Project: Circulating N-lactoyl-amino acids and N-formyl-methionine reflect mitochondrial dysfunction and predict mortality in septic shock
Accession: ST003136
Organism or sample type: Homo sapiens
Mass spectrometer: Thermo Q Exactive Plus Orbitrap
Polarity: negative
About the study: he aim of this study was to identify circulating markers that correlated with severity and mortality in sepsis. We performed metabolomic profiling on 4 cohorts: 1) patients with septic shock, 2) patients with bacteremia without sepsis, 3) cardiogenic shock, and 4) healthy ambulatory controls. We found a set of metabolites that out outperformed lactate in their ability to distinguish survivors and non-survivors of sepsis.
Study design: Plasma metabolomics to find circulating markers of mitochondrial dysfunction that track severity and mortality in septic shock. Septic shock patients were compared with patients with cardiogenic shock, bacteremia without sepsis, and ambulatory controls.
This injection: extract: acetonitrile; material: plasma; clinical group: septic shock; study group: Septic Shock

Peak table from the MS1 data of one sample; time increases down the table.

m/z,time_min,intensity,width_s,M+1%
650.852,5.50,1.5e5,13,-
842.829,5.50,1.3e5,7,-
134.944,5.50,1.2e5,14,-
650.875,5.50,1.2e5,8,-
363.961,5.50,1.2e5,6,-
122.960,5.50,1.1e5,15,-
340.927,5.50,1.1e5,9,-
534.884,5.50,1.0e5,8,-
391.896,5.50,9.6e4,12,-
338.969,5.50,9.5e4,5,-
629.861,5.50,7.4e4,6,-
980.741,5.50,7.3e4,8,-
171.006,5.50,7.3e4,15,-
382.956,5.50,6.7e4,5,-
577.926,5.51,6.6e5,6,-
744.853,5.51,5.4e5,8,12
452.902,5.51,5.3e5,13,-
678.912,5.51,3.8e5,6,-
433.906,5.51,3.4e5,9,-
338.929,5.51,3.4e5,13,-
237.953,5.51,3.1e5,8,-
187.109,5.51,3.0e5,7,-
326.005,5.51,2.9e5,6,-
579.925,5.51,2.7e5,5,-
160.993,5.51,2.4e5,14,-
143.970,5.51,2.3e5,14,-
606.864,5.51,2.1e5,10,-
442.946,5.51,2.0e5,5,-
240.952,5.51,1.7e5,12,-
532.925,5.51,1.6e5,7,-
274.124,5.51,1.5e5,13,-
268.104,5.51,1.5e5,6,-
531.884,5.51,1.4e5,7,-
884.761,5.51,1.1e5,9,-
690.809,5.51,1.1e5,8,-
412.908,5.51,1.1e5,14,-
844.828,5.51,1.1e5,7,-
367.966,5.51,1.0e5,5,-
435.905,5.51,9.7e4,6,-
436.947,5.51,8.8e4,9,-
89.026,5.51,6.7e4,9,-
258.964,5.51,6.6e4,10,-
421.907,5.51,5.3e4,6,-
438.904,5.51,5.3e4,7,-
580.936,5.53,1.0e6,6,11
260.065,5.53,9.4e5,6,-
257.055,5.53,6.9e5,6,-
173.054,5.53,6.7e5,6,-
414.008,5.53,6.1e5,5,-
342.971,5.53,5.5e5,6,-
440.948,5.53,5.4e5,6,-
223.062,5.53,5.4e5,6,-
172.012,5.53,5.2e5,6,-
417.019,5.53,4.8e5,3,-
511.985,5.53,3.9e5,3,-
170.043,5.53,3.9e5,6,-
339.961,5.53,3.6e5,6,-
219.038,5.53,3.3e5,7,-
169.002,5.53,3.3e5,7,-
370.078,5.53,3.3e5,6,-
191.007,5.53,3.0e5,6,-
319.041,5.53,3.0e5,5,-
273.130,5.53,2.8e5,6,-
316.031,5.53,2.8e5,7,-
277.134,5.53,2.7e5,13,-
92.048,5.53,2.5e5,6,-
437.938,5.53,2.5e5,6,-
538.925,5.53,2.5e5,6,-
514.995,5.53,2.4e5,5,-
609.962,5.53,2.4e5,5,-
175.012,5.53,2.4e5,8,-
170.033,5.53,2.4e5,5,-
289.003,5.53,2.4e5,6,-
675.902,5.53,2.3e5,7,-
326.940,5.53,2.2e5,7,-
144.973,5.53,2.1e5,15,-
718.848,5.53,2.1e5,5,-
271.114,5.53,2.0e5,13,-
535.915,5.53,1.8e5,5,-
484.938,5.53,1.8e5,5,-
410.998,5.53,1.7e5,5,-
244.994,5.53,1.7e5,5,-
416.007,5.53,1.5e5,6,-
172.002,5.53,1.4e5,10,-
285.993,5.53,1.4e5,6,-
211.013,5.53,1.3e5,6,-
776.889,5.53,1.2e5,5,-
323.930,5.53,1.1e5,8,-
582.914,5.53,9.3e4,6,-
636.902,5.53,7.9e4,5,-
199.038,5.53,7.2e4,13,-
592.831,5.53,5.8e4,9,-
456.030,5.55,5.7e5,6,-
453.020,5.55,3.3e5,5,-
554.007,5.55,3.3e5,5,-
157.003,5.55,3.1e5,13,-
355.043,5.55,2.7e5,5,-
93.055,5.55,2.7e5,6,-
159.077,5.55,2.1e5,6,-
89.038,5.55,2.1e5,7,-
757.859,5.55,2.0e5,6,-
147.017,5.55,1.8e5,7,-
408.034,5.55,1.4e5,5,-
187.997,5.55,1.4e5,6,-
680.912,5.55,1.2e5,5,-
365.136,5.55,9.0e4,6,-
556.005,5.55,8.5e4,5,-
113.001,5.55,5.9e4,15,-
157.055,5.57,1.0e6,12,-
91.059,5.57,1.0e6,5,-
231.058,5.57,9.5e5,6,-
363.972,5.57,9.3e5,6,-
101.061,5.57,8.7e5,59,-
211.024,5.57,6.8e5,7,-
168.078,5.57,6.5e5,12,-
461.950,5.57,5.9e5,6,-
619.948,5.57,5.9e5,6,-
358.053,5.57,5.2e5,6,-
397.065,5.57,4.4e5,5,-
495.042,5.57,3.7e5,5,-
212.065,5.57,3.5e5,6,-
214.024,5.57,3.2e5,7,-
266.055,5.57,2.8e5,7,-
131.059,5.57,2.7e5,6,-
229.036,5.57,2.7e5,6,-
717.924,5.57,2.5e5,5,-
559.926,5.57,2.5e5,6,-
365.970,5.57,2.2e5,5,-
463.947,5.57,1.7e5,6,-
263.095,5.57,1.7e5,5,-
214.956,5.57,1.6e5,17,-
621.948,5.57,1.5e5,6,-
210.029,5.57,1.5e5,6,-
463.929,5.57,1.4e5,7,-
201.088,5.57,1.1e5,8,-
139.000,5.57,1.0e5,19,-
313.936,5.57,8.7e4,12,-
406.978,5.57,8.4e4,5,-
230.032,5.57,7.4e4,6,-
189.000,5.57,6.8e4,12,-
133.081,5.59,7.1e5,6,-
230.019,5.59,4.7e5,6,-
157.002,5.59,4.1e5,15,-
97.977,5.59,3.7e5,13,-
157.014,5.59,2.7e5,6,-
258.050,5.59,2.4e5,5,-
312.142,5.59,1.4e5,7,-
855.836,5.59,1.3e5,5,-
115.051,5.59,1.3e5,8,-
96.021,5.59,1.1e5,8,-
244.113,5.59,1.0e5,21,-
290.020,5.59,9.9e4,5,-
365.952,5.59,9.8e4,6,-
321.961,5.59,9.2e4,6,-
159.055,5.59,7.7e4,15,-
299.101,5.61,4.8e5,6,-
397.078,5.61,2.1e5,5,-
157.009,5.61,1.7e5,12,-
143.978,5.61,1.4e5,15,-
156.042,5.61,1.2e5,5,-
293.028,5.61,1.1e5,7,-
159.973,5.61,9.1e4,16,-
203.995,5.61,5.5e4,6,-
157.057,5.63,8.6e5,15,-
286.060,5.63,2.9e5,6,26
311.099,5.63,2.5e5,5,-
256.947,5.63,2.5e5,17,-
316.146,5.63,2.4e5,8,-
310.126,5.63,2.3e5,7,-
292.081,5.63,2.0e5,6,-
263.018,5.63,1.5e5,6,-
371.120,5.63,1.2e5,5,-
293.919,5.63,1.1e5,16,-
95.014,5.63,1.0e5,9,-
271.071,5.63,9.9e4,5,-
509.959,5.63,8.5e4,5,-
492.837,5.63,5.8e4,6,-
239.077,5.65,1.1e6,6,-
248.065,5.65,9.2e5,5,-
287.077,5.65,8.3e5,5,-
173.093,5.65,8.2e5,6,-
131.035,5.65,6.0e5,9,-
245.055,5.65,5.8e5,5,-
149.046,5.65,5.5e5,8,-
179.038,5.65,4.8e5,6,-
296.901,5.65,4.3e5,17,-
245.097,5.65,2.1e5,6,-
314.005,5.65,2.0e5,5,-
411.982,5.65,1.8e5,5,-
199.013,5.65,1.6e5,4,-
151.061,5.65,1.3e5,6,-
146.025,5.65,1.3e5,32,-
209.067,5.65,1.1e5,5,-
394.859,5.65,1.1e5,8,-
265.075,5.65,1.1e5,11,-
296.979,5.65,1.0e5,5,-
267.091,5.65,9.6e4,5,-
90.010,5.65,7.9e4,8,-
169.081,5.65,6.2e4,9,-
132.020,5.65,5.0e4,7,-
146.082,5.67,1.0e6,6,7
155.046,5.67,7.3e5,7,-
129.019,5.67,7.0e5,8,-
182.970,5.67,4.8e5,6,-
199.002,5.67,4.6e5,5,-
327.153,5.67,3.8e5,6,-
358.136,5.67,2.7e5,5,-
318.096,5.67,2.6e5,5,-
350.870,5.67,2.4e5,8,-
253.984,5.67,2.2e5,6,-
91.030,5.67,1.9e5,6,-
212.160,5.67,1.9e5,7,-
177.041,5.67,1.8e5,8,-
337.095,5.67,1.6e5,6,-
270.120,5.67,1.5e5,13,-
203.104,5.67,1.4e5,6,-
303.131,5.67,1.3e5,5,-
448.847,5.67,1.1e5,5,-
254.891,5.67,1.1e5,8,-
394.956,5.67,1.0e5,5,-
134.047,5.67,8.3e4,7,-
430.157,5.67,8.0e4,6,-
227.104,5.67,7.1e4,6,-
159.030,5.67,5.0e4,5,-
72.009,5.69,9.5e5,7,-
191.020,5.69,8.5e5,8,-
156.007,5.69,5.5e5,5,-
218.007,5.69,5.0e5,5,-
252.893,5.69,4.7e5,8,-
147.030,5.69,4.7e5,8,-
174.017,5.69,4.2e5,5,-
236.861,5.69,3.8e5,6,-
116.960,5.69,3.5e5,6,-
160.949,5.69,2.3e5,6,-
280.947,5.69,1.7e5,5,-
334.839,5.69,1.6e5,6,-
99.009,5.69,1.6e5,6,-
95.986,5.69,1.5e5,8,-
197.034,5.69,1.5e5,5,-
196.926,5.69,1.4e5,11,-
119.048,5.69,1.3e5,6,-
296.883,5.69,1.2e5,7,-
84.009,5.69,7.7e4,7,-
159.066,5.69,5.5e4,5,-
352.868,5.69,5.4e4,5,-
193.035,5.71,7.2e5,7,-
254.982,5.71,4.8e5,5,-
94.981,5.71,4.5e5,6,-
117.019,5.71,4.3e5,5,-
105.019,5.71,4.0e5,9,-
174.088,5.71,2.1e5,6,-
99.046,5.71,1.5e5,5,-
132.030,5.71,1.1e5,7,-
182.032,5.73,8.0e5,6,-
196.983,5.73,5.7e5,5,-
172.002,5.73,5.2e5,4,-
103.004,5.73,4.3e5,4,-
366.109,5.73,4.3e5,5,-
336.971,5.73,4.1e5,5,-
259.091,5.73,3.2e5,4,-
140.033,5.73,2.1e5,5,-
221.053,5.73,1.0e5,4,-
302.136,5.73,8.9e4,6,-
110.025,5.73,5.1e4,8,-
278.986,5.75,8.4e5,5,-
179.038,5.75,5.1e5,6,-
114.019,5.75,2.7e5,12,-
283.264,5.75,8.4e4,8,-
360.990,5.77,8.4e5,6,-
170.043,5.77,6.4e5,7,-
173.053,5.77,6.4e5,8,-
590.968,5.77,6.2e5,7,-
171.028,5.77,6.0e5,31,-
212.065,5.77,4.7e5,8,-
364.061,5.77,4.0e5,3,-
282.057,5.77,4.0e5,3,-
582.981,5.77,3.3e5,6,-
664.984,5.77,3.0e5,5,-
446.063,5.77,2.1e5,5,-
484.040,5.79,1.1e6,5,-
140.998,5.79,9.7e5,6,-
141.007,5.79,9.5e5,20,-
650.053,5.79,7.1e5,3,-
566.043,5.79,6.4e5,5,-
672.971,5.79,4.6e5,9,-
524.996,5.79,3.8e5,5,-
754.974,5.79,3.2e5,7,-
469.001,5.79,1.9e5,18,-
174.037,5.79,1.6e5,31,-
331.000,5.79,1.4e5,6,-
82.003,5.81,8.5e5,7,-
116.972,5.81,7.8e5,31,-
118.970,5.81,3.5e5,14,-
308.099,5.81,2.9e5,6,-
79.451,5.81,2.4e5,6,-
746.986,5.81,2.0e5,11,-
553.014,5.81,1.9e5,30,-
126.006,5.81,1.9e5,32,-
895.018,5.81,1.6e5,9,-
717.965,5.81,1.3e5,5,-
985.009,5.82,8.3e5,13,36
209.004,5.82,8.0e5,32,-
452.014,5.82,6.4e5,21,-
534.017,5.82,4.2e5,10,-
891.025,5.82,3.3e5,8,-
76.257,5.82,3.1e5,31,-
850.023,5.82,2.6e5,7,-
362.982,5.82,2.5e5,17,-
280.979,5.82,2.4e5,8,-
727.018,5.82,2.3e5,9,-
897.508,5.82,1.9e5,29,-
787.987,5.82,1.6e5,13,-
292.003,5.82,1.5e5,7,-
455.014,5.84,8.2e5,31,-
635.040,5.84,8.0e5,20,-
961.047,5.84,6.8e5,15,30
70.340,5.84,6.7e5,17,-
780.000,5.84,5.1e5,14,56
657.498,5.84,3.8e5,16,-
832.984,5.84,3.7e5,17,-
873.984,5.84,3.3e5,14,-
768.020,5.84,2.6e5,16,-
386.770,5.84,2.4e5,8,-
792.483,5.84,2.3e5,14,-
686.018,5.84,2.1e5,17,-
920.046,5.84,2.1e5,14,-
73.002,5.84,2.1e5,17,-
821.504,5.84,2.1e5,7,-
96.759,5.84,2.0e5,29,-
944.006,5.84,2.0e5,14,-
616.019,5.84,2.0e5,17,-
932.025,5.84,1.7e5,7,-
741.005,5.84,1.6e5,6,-
88.563,5.84,1.5e5,11,-
117.259,5.84,1.5e5,17,-
157.012,5.84,1.2e5,6,-
833.485,5.84,1.1e5,6,-
341.109,5.86,1.0e6,7,-
223.009,5.86,8.9e5,31,-
305.009,5.86,8.0e5,17,-
141.028,5.86,7.6e5,15,-
401.130,5.86,5.6e5,5,-
304.846,5.86,4.7e5,29,-
117.019,5.86,4.2e5,8,-
483.133,5.86,4.2e5,6,-
809.022,5.86,4.1e5,13,-
862.002,5.86,3.1e5,16,-
838.044,5.86,1.8e5,14,-
141.964,5.86,1.8e5,33,-
124.999,5.86,1.4e5,15,-
127.997,5.88,8.0e5,32,-
141.036,5.88,7.6e5,13,-
619.020,5.88,3.1e5,10,-
223.006,5.88,2.9e5,30,-
386.775,5.88,2.9e5,30,-
386.993,5.88,2.9e5,16,-
97.027,5.88,2.8e5,10,-
308.031,5.88,2.7e5,30,-
511.027,5.88,2.2e5,22,-
554.040,5.88,2.1e5,14,-
70.451,5.88,9.9e4,28,-
331.050,5.90,9.8e5,7,-
413.053,5.90,9.7e5,6,-
495.056,5.90,5.9e5,6,-
210.050,5.90,5.8e5,6,-
313.113,5.90,5.2e5,6,-
801.086,5.90,5.2e5,7,-
577.059,5.90,4.4e5,5,-
305.203,5.90,4.2e5,15,-
304.851,5.90,3.5e5,11,-
743.045,5.90,3.2e5,6,-
79.452,5.90,3.0e5,14,-
387.284,5.90,2.5e5,23,-
140.009,5.90,1.9e5,25,-
228.063,5.90,1.8e5,5,-
207.008,5.90,1.6e5,9,-
719.084,5.92,9.5e5,6,-
82.003,5.92,8.5e5,5,-
661.041,5.92,3.0e5,7,-
799.046,5.92,2.5e5,10,-
592.029,5.92,2.3e5,28,-
701.023,5.92,2.1e5,17,-
942.995,5.92,1.4e5,12,-
141.005,5.94,4.9e5,17,-
176.044,5.94,3.7e5,9,-
223.132,5.94,3.6e5,16,-
113.993,5.94,2.5e5,33,-
140.985,5.94,1.9e5,14,-
109.041,5.94,1.8e5,15,-
371.015,5.94,1.7e5,20,-
226.028,5.94,1.3e5,17,-
258.047,5.96,6.1e5,8,-
699.000,5.96,1.9e5,8,-
429.024,5.96,1.8e5,30,-
636.043,5.96,1.5e5,13,-
126.017,5.96,1.3e5,18,-
318.069,5.98,5.8e5,10,-
268.042,5.98,4.3e5,7,-
155.066,5.98,3.7e5,12,-
422.054,5.98,3.2e5,8,-
